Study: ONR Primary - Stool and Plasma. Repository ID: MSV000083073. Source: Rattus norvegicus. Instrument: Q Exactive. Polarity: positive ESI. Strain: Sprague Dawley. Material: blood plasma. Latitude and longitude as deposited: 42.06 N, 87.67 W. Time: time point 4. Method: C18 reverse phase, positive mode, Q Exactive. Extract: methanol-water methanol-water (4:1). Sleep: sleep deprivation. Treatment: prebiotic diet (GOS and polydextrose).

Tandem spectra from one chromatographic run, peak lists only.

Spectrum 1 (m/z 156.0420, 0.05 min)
#Mass  RelativeIntensity
72.9378  570
73.9381  46
74.0971  126
90.9481  199
108.9586  74
113.9639  827
114.9649  79
115.9643  163
130.0630  125
131.9744  557
132.9592  42
132.9760  71
133.9744  74
156.0421  1000

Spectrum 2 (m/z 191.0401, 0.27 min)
#Mass  RelativeIntensity
62.9825  53
134.0188  13
173.0297  210
174.0137  13
191.0403  1000

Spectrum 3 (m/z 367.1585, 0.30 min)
#Mass  RelativeIntensity
74.0971  43
135.0029  211
140.0682  1000
191.0403  205
191.0766  206

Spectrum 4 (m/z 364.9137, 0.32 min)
#Mass  RelativeIntensity
80.9484  108
135.0029  352
164.0294  65
164.9184  41
164.9300  87
191.0403  958
191.0765  1000
306.9768  60

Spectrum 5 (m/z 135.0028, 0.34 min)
#Mass  RelativeIntensity
62.9825  67
63.0072  41
89.0226  75
91.0547  1000
92.0597  45
119.0493  562
135.0029  393

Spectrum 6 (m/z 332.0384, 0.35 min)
#Mass  RelativeIntensity
62.9825  69
143.0320  88
149.0687  45
162.0499  48
164.9191  186
164.9306  49
169.9857  77
191.0406  94
211.0705  84
211.1051  258
211.9963  1000
212.1082  41
332.0385  135

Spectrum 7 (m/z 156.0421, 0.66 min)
#Mass  RelativeIntensity
72.9378  701
73.9382  52
74.0971  176
90.9483  257
108.9584  83
110.0717  263
113.9640  1000
114.9661  87
115.9644  216
130.0633  115
131.9744  613
132.9764  85
133.9750  89
156.0421  941

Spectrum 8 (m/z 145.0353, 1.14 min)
#Mass  RelativeIntensity
84.9603  81
97.0081  77
118.0654  111
122.0195  1000

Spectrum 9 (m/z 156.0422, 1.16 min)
#Mass  RelativeIntensity
72.9379  536
74.0973  154
74.9382  49
90.9483  235
108.9588  58
110.0720  61
113.9641  844
114.9659  53
115.9643  189
130.0630  129
131.9745  455
132.9760  55
133.9749  85
156.0423  1000

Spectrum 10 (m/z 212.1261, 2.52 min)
#Mass  RelativeIntensity
55.0465  53
84.9603  111
157.0643  82
194.1153  1000
212.1262  424

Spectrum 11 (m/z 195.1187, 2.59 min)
#Mass  RelativeIntensity
58.0660  171
63.8979  27
72.9376  38
84.9603  64
91.0904  25
102.9700  40
113.9640  191
131.9741  148
135.0442  633
136.0474  93
195.1191  1000

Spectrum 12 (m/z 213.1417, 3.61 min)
#Mass  RelativeIntensity
129.0479  240
131.0267  65
135.1325  17
145.0427  349
147.0222  25
149.9404  19
179.0996  58
195.1311  178
196.1327  17
197.1107  91
213.1417  1000

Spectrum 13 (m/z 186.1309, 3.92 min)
#Mass  RelativeIntensity
64.0027  185
67.9331  165
79.0216  335
84.9603  582
93.0368  488
95.0162  425
97.8925  204
145.1028  366
163.1145  1000

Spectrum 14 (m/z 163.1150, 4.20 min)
#Mass  RelativeIntensity
71.9411  40
72.9378  373
79.0215  53
90.9481  165
105.0339  92
113.9640  1000
116.9664  128
131.9742  575
139.9818  248
140.0293  158

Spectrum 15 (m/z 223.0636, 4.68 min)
#Mass  RelativeIntensity
53.9972  62
56.9656  107
75.0321  83
81.0710  95
176.9811  174
199.9967  205
219.0899  230
223.0635  1000

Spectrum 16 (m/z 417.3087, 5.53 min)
#Mass  RelativeIntensity
58.9545  22
119.0855  216
120.0890  88
121.0929  26
123.9778  29
243.1490  32
294.9956  30
329.1624  30
357.8990  33
358.2262  31
397.4424  37
417.3085  1000

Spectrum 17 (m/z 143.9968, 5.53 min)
#Mass  RelativeIntensity
56.9655  58
62.9298  68
79.0185  241
84.9603  490
88.0237  235
97.0078  73
102.9706  111
103.9560  41
120.0239  66
120.9656  45
120.9809  58
121.9663  419
122.0194  1000

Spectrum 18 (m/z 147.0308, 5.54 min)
#Mass  RelativeIntensity
64.9280  83
97.0080  67
105.9542  45
122.0194  92
123.9645  423
124.0150  1000
130.0289  84
142.0255  175
147.0316  74

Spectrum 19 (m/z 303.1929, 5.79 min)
#Mass  RelativeIntensity
50.9027  188
60.0894  161
70.0659  261
88.0761  229
262.1009  278
285.1817  391
303.1943  1000

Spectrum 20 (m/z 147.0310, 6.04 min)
#Mass  RelativeIntensity
64.9281  92
97.0081  73
105.9541  51
119.0495  58
122.0195  70
123.9646  586
124.0152  1000
130.0289  85
142.0255  171
147.0311  86

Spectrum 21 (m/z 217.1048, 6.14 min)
#Mass  RelativeIntensity
80.9487  135
120.9513  49
157.0265  117
205.1187  47
217.1047  1000

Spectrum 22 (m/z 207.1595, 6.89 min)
#Mass  RelativeIntensity
81.0191  516
84.9603  354
94.0268  488
102.9706  80
108.0430  87
115.9644  1000
133.9746  450
143.9968  150
149.0596  57
150.0890  60
165.1130  95
165.9908  95
166.0979  58
184.0022  201

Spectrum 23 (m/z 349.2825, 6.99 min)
#Mass  RelativeIntensity
192.0994  119
210.1102  420
349.2823  1000

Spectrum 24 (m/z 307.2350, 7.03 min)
#Mass  RelativeIntensity
265.7202  6
307.2359  1000

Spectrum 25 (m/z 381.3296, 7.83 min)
#Mass  RelativeIntensity
75.0013  35
129.0483  153
145.0431  208
186.0617  43
298.0565  45
347.2883  57
354.2090  60
363.3185  71
381.3297  1000

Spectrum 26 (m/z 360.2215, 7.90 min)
#Mass  RelativeIntensity
83.9083  67
106.9006  63
217.9960  66
319.1939  537
337.2054  1000
342.2130  103
344.1042  66
